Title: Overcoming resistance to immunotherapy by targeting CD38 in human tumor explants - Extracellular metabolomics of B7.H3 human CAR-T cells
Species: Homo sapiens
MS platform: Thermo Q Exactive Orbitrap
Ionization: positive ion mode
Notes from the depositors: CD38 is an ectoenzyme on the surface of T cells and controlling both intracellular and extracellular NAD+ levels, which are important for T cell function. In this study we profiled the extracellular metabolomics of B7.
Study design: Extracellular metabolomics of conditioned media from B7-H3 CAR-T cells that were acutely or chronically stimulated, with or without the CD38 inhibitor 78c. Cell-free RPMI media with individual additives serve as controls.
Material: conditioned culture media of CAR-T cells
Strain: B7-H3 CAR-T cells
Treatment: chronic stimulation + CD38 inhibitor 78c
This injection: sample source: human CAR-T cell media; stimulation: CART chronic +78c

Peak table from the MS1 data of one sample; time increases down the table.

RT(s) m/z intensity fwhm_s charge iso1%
1059 466.842 7.9e5 26 - -
1059 601.848 6.7e5 21 - -
1059 504.850 5.2e5 26 - -
1059 765.742 3.8e5 26 - -
1059 770.813 3.6e5 11 - -
1059 77.643 3.3e5 11 - -
1060 234.930 1.5e6 34 - -
1060 274.898 1.4e6 27 - -
1060 932.705 1.2e6 24 - -
1060 623.829 1.2e6 19 - -
1060 102.974 1.1e6 21 - -
1060 950.740 1.1e6 23 - -
1060 128.963 1.1e6 10 - -
1060 637.796 1.1e6 25 - -
1060 866.726 1.0e6 24 - -
1060 499.829 7.3e5 17 - -
1060 292.921 6.4e5 26 - -
1060 678.772 6.2e5 16 - -
1060 877.747 5.6e5 16 - -
1060 805.761 5.1e5 22 - -
1060 827.742 4.2e5 16 - -
1060 466.888 4.1e5 24 - -
1060 316.907 3.7e5 21 - -
1060 142.967 3.4e5 32 - -
1060 699.769 3.4e5 18 - -
1060 332.869 3.4e5 15 - -
1061 742.758 3.2e6 23 - -
1061 968.777 2.7e6 25 - -
1061 242.284 2.1e6 25 - -
1061 802.784 1.8e6 10 - -
1061 128.993 1.8e6 16 - -
1061 875.776 1.4e6 19 - -
1061 128.916 1.3e6 6 - -
1061 656.802 1.1e6 22 - -
1061 886.766 1.0e6 21 - -
1061 762.766 7.8e5 22 - -
1061 824.766 7.1e5 22 - -
1061 488.870 6.4e5 23 - -
1061 803.286 4.7e5 13 - -
1061 784.739 4.6e5 18 - -
1061 781.304 4.3e5 23 - -
1061 72.758 4.1e5 26 - -
1061 70.754 3.6e5 24 - -
1061 82.089 3.5e5 24 - -
1062 928.759 2.9e6 23 1 15
1062 610.865 2.5e6 26 - -
1062 718.803 1.9e6 22 - -
1062 895.786 1.2e6 19 - -
1062 687.803 1.0e6 18 - -
1062 667.793 9.1e5 16 - -
1062 855.766 8.3e5 21 - -
1062 792.295 7.1e5 9 - -
1062 660.779 6.6e5 23 - -
1062 477.847 6.1e5 16 - -
1062 583.811 6.1e5 19 - -
1062 750.303 5.6e5 13 - -
1062 815.748 5.4e5 17 - -
1062 695.851 4.4e5 13 1 69
1062 666.323 3.7e5 19 - -
1062 70.753 3.6e5 24 - -
1062 73.197 3.3e5 25 - -
1064 826.740 3.2e6 23 - -
1064 844.776 3.0e6 23 1 15
1064 791.794 2.2e6 17 - -
1064 833.786 2.0e6 21 - -
1064 749.803 1.8e6 21 - -
1064 696.821 1.7e6 19 - -
1064 864.786 1.7e6 22 - -
1064 464.859 1.7e6 26 - -
1064 707.812 1.5e6 25 - -
1064 665.821 1.4e6 23 - -
1064 581.839 1.4e6 18 - -
1064 813.776 1.4e6 17 - -
1064 685.829 1.2e6 24 - -
1064 605.793 1.1e6 21 - -
1064 634.820 1.1e6 21 - -
1064 603.820 1.0e6 14 - -
1064 561.829 9.8e5 18 - -
1064 645.812 9.4e5 18 - -
1064 625.787 9.2e5 9 - -
1064 539.848 8.6e5 22 - -
1064 709.784 7.2e5 11 - -
1064 751.774 7.2e5 22 - -
1064 248.931 5.9e5 14 - -
1064 594.834 5.8e5 24 - -
1064 907.276 5.8e5 24 2 153
1064 846.746 5.3e5 8 - -
1064 357.909 5.2e5 27 - -
1064 939.748 5.1e5 25 - -
1064 761.295 5.0e5 10 - -
1064 634.850 4.8e5 21 - -
1064 854.295 4.6e5 22 2 68
1064 908.746 4.2e5 14 - -
1064 959.757 4.2e5 18 - -
1064 896.286 4.2e5 15 - -
1064 442.876 4.1e5 26 - -
1064 77.642 3.6e5 14 - -
1064 186.957 3.6e5 34 - -
1064 77.642 3.5e5 17 - -
1064 899.730 3.4e5 11 - -
1065 853.794 2.2e6 15 1 14
1065 780.803 2.1e6 22 1 18
1065 769.812 1.8e6 23 - -
1065 106.972 1.2e6 15 - -
1065 897.758 9.3e5 19 - -
1065 550.839 8.9e5 14 - -
1065 770.313 8.0e5 8 - -
1065 848.720 7.2e5 19 - -
1065 926.785 6.8e5 25 - -
1065 728.323 5.7e5 17 - -
1065 888.741 5.6e5 19 - -
1065 739.314 5.5e5 15 - -
1065 743.761 4.1e5 15 - -
1065 421.871 3.9e5 22 - -
1066 694.848 3.0e6 24 - -
1066 105.042 2.6e6 25 - -
1066 811.804 2.2e6 18 - -
1066 778.830 2.1e6 26 - -
1066 358.918 1.3e6 29 - -
1066 812.304 4.8e5 19 - -
1066 442.901 4.7e5 29 - -
1066 466.857 4.4e5 22 - -
1066 408.870 3.8e5 14 - -
1067 727.822 1.7e6 16 - -
1067 937.776 1.2e6 14 - -
1067 842.802 1.2e6 6 - -
1067 917.767 1.2e6 17 - -
1067 593.833 1.2e6 25 - -
1067 866.758 1.1e6 23 - -
1067 659.779 8.9e5 25 - -
1067 404.887 8.9e5 29 - -
1067 169.980 8.4e5 31 - -
1067 717.833 8.2e5 25 - -
1067 862.812 8.0e5 23 - -
1067 946.794 7.9e5 19 - -
1067 104.008 7.0e5 24 - -
1067 823.296 6.8e5 19 - -
1067 865.786 6.1e5 8 - -
1067 527.887 5.8e5 22 - -
1067 510.852 5.2e5 27 - -
1067 876.277 5.1e5 15 - -
1067 919.738 5.1e5 13 - -
1067 824.801 3.7e5 13 - -
1067 72.757 3.4e5 26 - -
1067 938.279 3.3e5 13 - -
1068 398.885 3.5e6 27 - -
1068 448.851 1.9e6 26 - -
1068 274.926 1.5e6 31 - -
1068 403.886 1.2e6 31 - -
1068 910.723 1.0e6 23 - -
1068 771.785 9.9e5 24 - -
1068 638.797 5.4e5 24 - -
1068 302.905 4.4e5 33 - -
1068 407.189 4.3e5 32 - -
1068 976.666 3.5e5 17 - -
1068 75.201 3.4e5 10 - -
1069 698.766 3.5e6 23 - -
1069 276.914 3.2e6 32 - -
1069 541.820 1.3e6 15 - -
1069 519.839 7.5e5 16 - -
1069 979.767 4.7e5 17 - -
1069 234.822 4.1e5 26 - -
1069 528.888 4.1e5 24 - -
1070 526.832 1.0e6 25 - -
1070 423.881 5.3e5 10 - -
1070 719.305 5.0e5 21 - -
1072 128.960 2.7e6 29 - -
1072 234.934 6.5e5 29 - -
1072 360.897 3.5e5 21 - -
1073 128.993 1.7e6 9 - -
1073 274.936 1.4e6 33 - -
1073 168.954 5.4e5 16 - -
1073 234.902 5.1e5 9 - -
1074 128.939 7.3e5 27 - -
1074 317.916 6.2e5 32 - -
1074 793.765 4.7e5 26 - -
1074 235.014 3.8e5 10 - -
1075 315.907 3.9e5 22 - -
1075 969.779 3.5e5 22 - -
1075 168.940 3.5e5 11 - -
1078 128.994 5.0e5 7 - -
1080 780.712 4.7e5 13 - -
1080 758.730 4.3e5 10 - -
1081 568.785 3.3e6 8 1 9
1081 608.777 1.6e6 8 - -
1081 608.803 1.5e6 8 - -
1081 330.877 1.4e6 11 - -
1081 714.767 1.3e6 8 - -
1081 674.749 1.2e6 8 - -
1081 630.785 1.2e6 9 - -
1081 652.768 1.0e6 8 - -
1081 436.842 1.0e6 9 - -
1081 798.749 8.8e5 7 - -
1081 736.749 6.2e5 9 - -
1081 820.732 6.1e5 7 - -
1081 816.786 4.8e5 8 - -
1081 140.972 4.3e5 25 - -
1081 842.712 4.2e5 7 - -
1081 776.768 3.9e5 10 - -
1081 714.740 3.9e5 8 - -
